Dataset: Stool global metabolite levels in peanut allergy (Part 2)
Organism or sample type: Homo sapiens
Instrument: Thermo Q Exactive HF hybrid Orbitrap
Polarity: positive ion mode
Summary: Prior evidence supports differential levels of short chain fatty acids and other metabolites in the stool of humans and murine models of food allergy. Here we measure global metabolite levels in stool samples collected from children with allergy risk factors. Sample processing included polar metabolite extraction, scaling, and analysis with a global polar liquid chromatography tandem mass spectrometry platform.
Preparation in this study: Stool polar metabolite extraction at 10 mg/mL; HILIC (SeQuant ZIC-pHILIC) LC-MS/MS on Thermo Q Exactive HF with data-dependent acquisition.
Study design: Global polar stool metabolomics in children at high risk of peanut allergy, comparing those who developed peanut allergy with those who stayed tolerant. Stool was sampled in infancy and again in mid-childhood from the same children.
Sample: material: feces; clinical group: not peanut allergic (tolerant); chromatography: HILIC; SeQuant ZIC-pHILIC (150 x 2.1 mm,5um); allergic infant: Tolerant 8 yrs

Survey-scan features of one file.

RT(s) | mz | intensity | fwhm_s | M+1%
1353 | 122.007 | 1.4e5 | 13 | -
1354 | 186.945 | 1.4e5 | 24 | -
1355 | 171.113 | 1.5e5 | 14 | -
1357 | 120.973 | 1.6e5 | 19 | -
1359 | 112.088 | 1.5e5 | 23 | -
1365 | 171.113 | 1.6e5 | 16 | 14
1367 | 314.212 | 3.4e5 | 98 | -
1367 | 202.192 | 2.7e5 | 33 | -
1367 | 145.134 | 1.4e5 | 14 | -
1371 | 80.037 | 1.7e5 | 14 | -
1373 | 163.133 | 2.5e5 | 37 | 7
1373 | 213.099 | 2.3e5 | 30 | -
1373 | 80.063 | 1.5e5 | 8 | -
1373 | 122.007 | 1.4e5 | 9 | -
1377 | 202.192 | 2.5e5 | 14 | -
1379 | 80.063 | 1.6e5 | 15 | -
1381 | 168.946 | 1.5e5 | 37 | -
1382 | 213.098 | 2.4e5 | 19 | -
1382 | 120.973 | 1.5e5 | 20 | -
1382 | 80.037 | 1.5e5 | 9 | -
1382 | 137.984 | 1.4e5 | 25 | -
1390 | 146.981 | 1.5e5 | 11 | -
1390 | 80.037 | 1.5e5 | 9 | -
1391 | 122.007 | 1.4e5 | 16 | -
1392 | 112.088 | 1.5e5 | 23 | -
1392 | 171.113 | 1.4e5 | 27 | -
1395 | 213.099 | 2.2e5 | 28 | -
1395 | 168.947 | 2.0e5 | 15 | -
1395 | 130.098 | 1.9e5 | 11 | -
1397 | 80.063 | 1.6e5 | 5 | -
1402 | 80.037 | 1.6e5 | 7 | -
1405 | 122.007 | 1.8e5 | 18 | -
1405 | 137.984 | 1.5e5 | 17 | -
1410 | 186.945 | 1.4e5 | 14 | -
1412 | 80.063 | 1.6e5 | 10 | -
1414 | 146.981 | 1.7e5 | 8 | -
1414 | 120.973 | 1.4e5 | 8 | 17
1415 | 130.098 | 3.8e5 | 33 | -
1415 | 202.192 | 3.8e5 | 44 | -
1415 | 213.099 | 2.1e5 | 20 | -
